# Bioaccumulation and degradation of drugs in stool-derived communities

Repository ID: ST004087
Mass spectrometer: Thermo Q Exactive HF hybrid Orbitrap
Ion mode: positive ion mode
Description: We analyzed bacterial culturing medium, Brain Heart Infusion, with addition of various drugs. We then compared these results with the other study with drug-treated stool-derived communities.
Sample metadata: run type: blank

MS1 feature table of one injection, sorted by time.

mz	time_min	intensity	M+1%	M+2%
154.7127	0.19	3.1e3	-	-
118.4524	0.24	2.7e3	-	-
156.1496	0.34	1.0e6	-	-
87.0044	0.34	1.0e6	-	-
137.1074	0.34	9.0e5	-	-
130.0976	0.34	7.5e5	-	-
141.9521	0.34	7.0e5	-	-
100.9325	0.34	6.9e5	-	-
462.7275	0.34	6.8e5	-	-
314.8499	0.34	6.3e5	-	-
114.9644	0.34	6.0e5	-	-
70.0656	0.34	5.7e5	-	-
129.1024	0.34	5.7e5	-	-
147.9775	0.34	5.6e5	-	-
141.9900	0.34	4.6e5	-	-
158.1177	0.34	4.4e5	-	-
131.9300	0.34	4.3e5	-	-
147.0132	0.34	4.3e5	-	-
96.9722	0.34	3.7e5	-	-
98.9696	0.34	3.1e5	-	-
128.9509	0.34	1.0e6	-	-
107.0706	0.34	8.6e5	-	-
291.8849	0.34	8.4e5	-	-
327.9184	0.34	8.3e5	-	-
95.9738	0.34	7.6e5	-	-
212.0741	0.34	7.5e5	-	-
377.8295	0.34	6.7e5	-	-
318.8868	0.34	6.7e5	-	-
355.8763	0.34	6.3e5	-	-
98.9617	0.34	6.0e5	-	-
116.9721	0.34	5.7e5	-	-
130.9666	0.34	5.6e5	-	-
210.0584	0.34	5.4e5	-	-
309.8953	0.34	5.4e5	-	-
202.1227	0.34	5.4e5	-	-
334.8075	0.34	4.9e5	-	-
209.9461	0.34	4.5e5	-	-
130.0500	0.34	4.2e5	-	-
361.8198	0.34	4.2e5	-	-
163.9650	0.34	3.9e5	-	-
118.9675	0.34	3.2e5	-	-
174.9534	0.34	2.9e5	-	-
199.9753	0.34	2.7e5	-	-
186.1491	0.34	2.3e5	-	-
408.7874	0.34	2.0e5	-	-
232.0269	0.34	1.9e5	-	-
332.9108	0.35	9.8e5	-	-
433.8193	0.35	8.4e5	-	-
125.9724	0.35	5.5e5	-	-
177.9798	0.35	5.5e5	-	-
108.5178	0.35	5.2e5	-	-
89.0601	0.35	5.1e5	-	-
207.1242	0.35	5.0e5	-	-
400.8455	0.35	4.8e5	-	-
313.9288	0.35	4.5e5	-	-
143.9810	0.35	4.0e5	-	-
185.9833	0.35	3.8e5	-	-
160.9645	0.35	3.8e5	-	-
137.9879	0.35	3.2e5	-	-
152.9950	0.35	2.8e5	-	-
98.9725	0.35	2.4e5	-	-
87.1002	0.35	2.4e5	-	-
188.9786	0.36	8.5e5	-	-
112.0182	0.36	8.5e5	-	-
61.0402	0.36	8.2e5	-	-
129.9588	0.36	8.0e5	-	-
171.1492	0.36	6.7e5	-	-
130.0864	0.36	5.5e5	-	-
228.0076	0.36	4.5e5	-	-
96.9615	0.36	4.3e5	-	-
158.1541	0.36	4.0e5	-	-
123.0918	0.36	3.2e5	-	-
150.0584	0.36	3.2e5	-	-
412.4151	0.36	9.2e5	-	-
440.4100	0.36	7.4e5	-	-
226.0121	0.38	1.0e6	-	-
344.2797	0.38	1.0e6	-	-
151.1482	0.38	9.7e5	-	-
456.4050	0.38	8.6e5	-	-
407.2473	0.38	7.0e5	-	-
269.2112	0.38	9.5e5	-	-
337.2738	0.38	9.1e5	-	-
339.2533	0.38	8.8e5	-	-
293.1746	0.38	8.6e5	-	-
472.3639	0.38	8.5e5	-	-
323.2582	0.38	8.4e5	-	-
442.3524	0.38	7.8e5	-	-
355.2483	0.38	7.2e5	-	-
444.2590	0.39	1.0e6	-	-
444.3322	0.39	1.0e6	-	-
446.3115	0.39	9.5e5	-	-
281.2112	0.39	9.5e5	-	-
165.1639	0.39	9.1e5	-	-
374.1808	0.39	9.1e5	-	-
330.1546	0.39	8.9e5	-	-
239.2005	0.39	8.7e5	-	-
472.2912	0.39	7.9e5	-	-
532.3124	0.39	7.7e5	-	-
299.2217	0.39	1.0e6	-	-
353.2686	0.39	9.3e5	-	-
460.3267	0.39	8.8e5	-	-
381.2995	0.39	7.1e5	-	-
147.1128	0.40	9.7e5	-	-
250.1648	0.40	8.9e5	-	-
175.1190	0.40	8.6e5	-	-
165.1275	0.41	9.8e5	-	-
367.2119	0.41	9.4e5	-	-
248.1857	0.41	7.6e5	-	-
383.2058	0.41	1.0e6	-	-
300.1442	0.41	1.0e6	-	-
357.2271	0.41	9.9e5	-	-
85.0652	0.41	8.7e5	-	-
350.2536	0.41	8.2e5	-	-
418.2077	0.41	8.0e5	-	-
375.2016	0.41	8.0e5	-	-
147.1168	0.41	7.8e5	-	-
404.1915	0.41	7.5e5	-	-
309.1696	0.41	7.0e5	-	-
339.1804	0.42	1.0e6	-	-
436.2907	0.42	1.0e6	-	-
550.3227	0.42	1.0e6	-	-
424.2177	0.42	1.0e6	-	-
251.1854	0.42	1.0e6	-	-
482.2603	0.42	9.8e5	-	-
462.2336	0.42	9.6e5	-	-
438.2338	0.42	9.6e5	-	-
311.1484	0.42	9.2e5	-	-
306.2277	0.42	9.0e5	-	-
401.2175	0.42	8.9e5	-	-
338.1810	0.42	8.5e5	-	-
492.3161	0.42	8.5e5	-	-
373.1860	0.42	8.4e5	-	-
265.1434	0.42	8.4e5	-	-
436.2183	0.42	8.2e5	-	-
295.1539	0.42	8.0e5	-	-
355.1750	0.42	8.0e5	-	-
345.2273	0.42	7.5e5	-	-
81.0703	0.42	7.3e5	-	-
341.1584	0.42	7.2e5	-	-
142.9621	0.43	8.8e5	-	-
332.9108	0.43	8.0e5	-	-
113.1076	0.45	5.6e5	-	-
210.1965	0.45	4.8e5	-	-
178.1228	0.45	4.8e5	-	-
295.1154	0.45	4.0e5	-	-
76.0398	0.45	2.8e5	-	-
104.0709	0.46	5.8e5	-	-
150.0584	0.46	5.6e5	-	-
86.0605	0.46	5.1e5	-	-
341.9239	0.46	4.9e5	-	-
75.1003	0.46	4.6e5	-	-
88.0761	0.46	4.2e5	-	-
199.9754	0.46	3.9e5	-	-
354.9322	0.46	3.2e5	-	-
248.1131	0.46	2.9e5	-	-
98.0715	0.46	2.9e5	-	-
297.1315	0.46	2.5e5	-	-
309.1311	0.46	2.2e5	-	-
157.1337	0.46	2.2e5	-	-
323.1469	0.46	2.0e5	-	-
98.0604	0.46	1.6e5	-	-
371.9467	0.47	8.4e5	-	-
147.1129	0.47	5.4e5	-	-
259.0167	0.47	5.1e5	-	-
105.9541	0.47	5.1e5	-	-
318.8867	0.47	4.5e5	-	-
182.9945	0.47	4.3e5	-	-
177.9798	0.47	3.4e5	-	-
184.1809	0.47	2.7e5	-	-
145.9793	0.47	2.1e5	-	-
267.0428	0.47	9.2e5	-	-
147.9838	0.47	4.3e5	-	-
64.0163	0.47	3.0e5	-	-
123.9645	0.47	2.5e5	-	-
196.0169	0.47	2.4e5	-	-
336.8028	0.47	1.8e5	-	-
258.1336	0.47	1.6e5	-	-
268.0269	0.48	3.7e5	-	-
167.1544	0.48	3.7e5	-	-
259.1389	0.48	1.9e5	-	-
398.0942	0.48	1.4e5	-	-
139.9986	0.49	3.1e5	-	-
353.1573	0.49	2.4e5	-	-
137.9878	0.49	2.2e5	-	-
183.1494	0.49	2.0e5	-	-
182.9394	0.49	3.0e5	-	-
357.9309	0.49	2.5e5	-	-
208.1811	0.49	2.2e5	-	-
77.0394	0.49	1.2e5	-	-
98.0140	0.50	1.7e5	-	-
449.8141	0.51	2.2e5	-	-
300.9206	0.51	1.5e5	-	-
112.0182	0.52	6.6e5	-	-
227.0916	0.52	4.0e5	-	-
205.0173	0.52	2.2e5	-	-
112.0760	0.52	1.5e5	-	-
202.9960	0.52	2.8e5	-	-
196.0481	0.52	1.9e5	-	-
111.5222	0.52	1.5e5	-	-
110.5221	0.53	8.8e5	-	-
312.0531	0.53	3.4e5	-	-
298.0740	0.53	2.7e5	-	-
139.9957	0.53	1.8e5	-	-
182.9621	0.53	1.7e5	-	-
304.8918	0.53	1.4e5	-	-
236.1493	0.54	2.8e5	-	-
155.9937	0.54	1.6e5	-	-
310.2224	0.54	1.6e5	-	-
480.2803	0.54	1.5e5	-	-
311.1103	0.54	1.4e5	-	-
681.4839	0.54	1.2e5	-	-
226.0121	0.54	9.1e5	-	-
360.9305	0.54	8.7e5	-	-
172.0056	0.54	7.2e5	-	-
325.0483	0.54	5.9e5	-	-
212.0370	0.54	5.2e5	-	-
195.1229	0.54	4.7e5	-	-
333.1922	0.54	3.8e5	-	-
284.0217	0.54	3.0e5	-	-
125.9724	0.54	2.7e5	-	-
116.0821	0.54	2.5e5	-	-
401.9569	0.54	2.5e5	-	-
109.5219	0.54	2.4e5	-	-
152.9950	0.54	2.3e5	-	-
429.9522	0.54	2.2e5	-	-
95.9739	0.54	2.0e5	-	-
269.1372	0.54	2.0e5	-	-
277.1647	0.54	1.9e5	-	-
153.0110	0.54	1.8e5	-	-
182.0223	0.54	1.8e5	-	-
98.9619	0.54	1.7e5	-	-
258.1103	0.54	1.7e5	-	-
336.1653	0.54	1.6e5	-	-
501.8821	0.54	1.5e5	-	-
163.0755	0.54	1.4e5	-	-
222.0164	0.54	1.4e5	-	-
261.0059	0.54	1.3e5	-	-
209.1536	0.54	1.2e5	-	-
181.0145	0.55	3.6e5	-	-
77.9993	0.55	2.1e5	-	-
300.2019	0.55	1.9e5	-	-
239.1490	0.55	1.8e5	-	-
182.9698	0.55	1.8e5	-	-
163.9907	0.55	1.6e5	-	-
173.0009	0.55	1.6e5	-	-
357.1902	0.55	1.2e5	-	-
302.0324	0.55	1.2e5	-	-
190.1186	0.56	7.7e5	-	-
188.9787	0.56	4.7e5	-	-
99.5126	0.56	3.4e5	-	-
182.9416	0.56	2.8e5	-	-
212.1007	0.56	2.6e5	-	-
270.0425	0.56	2.6e5	-	-
183.0325	0.56	2.5e5	-	-
233.1386	0.56	2.0e5	-	-
183.0096	0.56	1.5e5	-	-
182.9757	0.56	5.1e5	-	-
125.0823	0.56	2.0e5	-	-
313.9288	0.56	1.8e5	-	-
336.8028	0.56	1.7e5	-	-
183.0008	0.56	1.6e5	-	-
464.7229	0.56	1.6e5	-	-
185.9890	0.57	5.0e5	-	-
151.0966	0.57	3.1e5	-	-
505.7495	0.57	2.2e5	-	-
143.0816	0.57	2.1e5	-	-
364.7980	0.57	2.0e5	-	-
398.0943	0.57	2.0e5	-	-
111.9847	0.57	1.7e5	-	-
198.1908	0.57	1.2e5	-	-
130.0977	0.57	1.2e5	-	-
90.5074	0.57	1.2e5	-	-
80.0250	0.58	9.2e5	10	-
157.0353	0.58	5.4e5	-	-
139.9987	0.58	3.3e5	-	-
106.0502	0.58	3.2e5	-	-
80.0211	0.58	2.9e5	-	-
184.9893	0.58	2.7e5	-	-
181.9932	0.58	2.5e5	-	-
111.0556	0.58	2.2e5	-	-
120.0257	0.58	2.1e5	-	-
187.9847	0.58	1.8e5	-	-
217.9773	0.58	1.8e5	-	-
107.5176	0.58	1.8e5	-	-
95.0608	0.58	1.3e5	-	-
113.0170	0.58	1.2e5	-	-
99.0140	0.59	3.5e5	-	-
196.9568	0.59	2.4e5	-	-
203.0916	0.59	2.1e5	-	-
63.9983	0.59	2.1e5	-	-
175.9829	0.59	1.8e5	-	-
96.9617	0.59	1.8e5	-	-
61.0112	0.59	1.7e5	-	-
204.1232	0.59	1.3e5	-	-
377.8293	0.59	1.2e5	-	-
182.2937	0.59	1.1e5	-	-
183.9846	0.59	3.0e5	-	-
110.5187	0.59	1.5e5	-	-
183.6807	0.59	1.3e5	-	-
460.2696	0.59	1.3e5	-	-
187.9809	0.59	1.2e5	-	-
360.8208	0.59	1.0e5	-	-
256.0268	0.60	4.6e5	-	-
120.0480	0.60	1.8e5	-	-
304.9165	0.60	1.4e5	-	-
196.1190	0.60	1.2e5	-	-
108.0447	0.60	1.1e5	-	-
84.0448	0.61	2.3e5	-	-
345.9308	0.61	2.3e5	-	-
96.9722	0.61	1.5e5	-	-
396.9781	0.61	1.3e5	-	-
163.9650	0.61	1.2e5	-	-
216.0946	0.61	1.1e5	-	-
214.0317	0.61	1.0e5	-	-
136.1122	0.61	4.1e5	-	-
306.9017	0.61	1.8e5	-	-
160.9727	0.61	1.6e5	-	-
204.9914	0.61	1.2e5	-	-
127.9677	0.61	9.5e4	-	-
184.0178	0.61	9.3e4	-	-
126.1367	0.61	8.8e4	-	-
99.0141	0.62	3.6e5	-	-
124.0759	0.62	2.7e5	-	-
357.8235	0.62	1.7e5	-	-
372.9783	0.62	1.2e5	-	-
82.2292	0.62	7.6e4	-	-
98.0716	0.63	2.6e5	-	-
182.9976	0.63	2.3e5	-	-
478.8228	0.63	1.1e5	-	-
168.1232	0.63	9.8e4	-	-
157.0060	0.63	9.3e4	-	-
330.9296	0.63	8.8e4	-	-
251.0472	0.63	7.7e4	-	-
155.9743	0.63	7.4e4	-	-
264.1444	0.63	4.3e5	-	-
355.8764	0.63	4.3e5	-	-
342.0637	0.63	1.3e5	-	-
220.1696	0.63	1.1e5	-	-
96.0812	0.63	1.1e5	-	-
437.7963	0.63	1.1e5	-	-
304.9023	0.63	9.4e4	-	-
120.0558	0.63	6.9e4	-	-
197.0010	0.64	2.3e5	-	-
139.0503	0.64	1.5e5	-	-
208.1081	0.64	1.3e5	-	-
141.0659	0.64	8.4e4	-	-
332.8603	0.64	8.1e4	-	-
409.8203	0.65	1.6e5	-	-
100.5103	0.65	1.4e5	-	-
224.9885	0.65	1.4e5	-	-
264.8730	0.65	1.3e5	-	-
73.0401	0.65	1.1e5	-	-
209.1537	0.65	1.1e5	-	-
287.8984	0.65	9.0e4	-	-
146.0601	0.65	7.7e4	-	-
708.5113	0.65	2.2e5	-	-
566.5701	0.65	1.9e5	-	-
214.1017	0.65	1.6e5	-	-
183.0093	0.65	1.2e5	-	-
112.9563	0.65	1.2e5	-	-
582.5930	0.65	1.2e5	-	-
142.9561	0.65	9.3e4	-	-
179.0639	0.65	9.0e4	-	-
99.0808	0.65	8.7e4	-	-
403.8291	0.65	6.9e4	-	-
344.2280	0.66	1.2e5	-	-
230.0844	0.66	9.7e4	-	-
82.2280	0.66	9.5e4	-	-
364.2329	0.66	8.8e4	-	-
132.1297	0.66	7.0e4	-	-
202.9752	0.67	1.1e5	-	-
143.9625	0.67	8.5e4	-	-
114.9673	0.67	7.4e4	-	-
111.9686	0.68	2.4e5	-	-
320.8843	0.68	2.1e5	-	-
90.0088	0.68	1.1e5	-	-
437.8135	0.68	7.8e4	-	-
88.5095	0.68	7.2e4	-	-
424.3630	0.68	5.9e4	-	-
242.0111	0.68	2.0e5	-	-
314.8498	0.68	1.6e5	-	-
129.1024	0.68	1.2e5	-	-
295.0375	0.68	9.8e4	-	-
263.0578	0.68	8.7e4	-	-
431.8243	0.68	7.7e4	-	-
302.9157	0.69	3.2e5	-	-
404.8160	0.69	1.2e5	-	-
273.0535	0.69	1.0e5	-	-
267.1722	0.69	1.0e5	-	-
185.0922	0.69	1.0e5	-	-
507.7501	0.69	9.3e4	-	-
199.9753	0.70	6.4e5	-	-
299.9128	0.70	4.3e5	-	-
68.9942	0.70	1.3e5	-	-
109.0763	0.70	8.8e4	-	-
250.9726	0.70	8.5e4	-	-
182.9416	0.70	2.8e5	-	-
237.1962	0.70	2.2e5	-	-
194.1176	0.70	2.2e5	-	-
396.9028	0.70	1.4e5	-	-
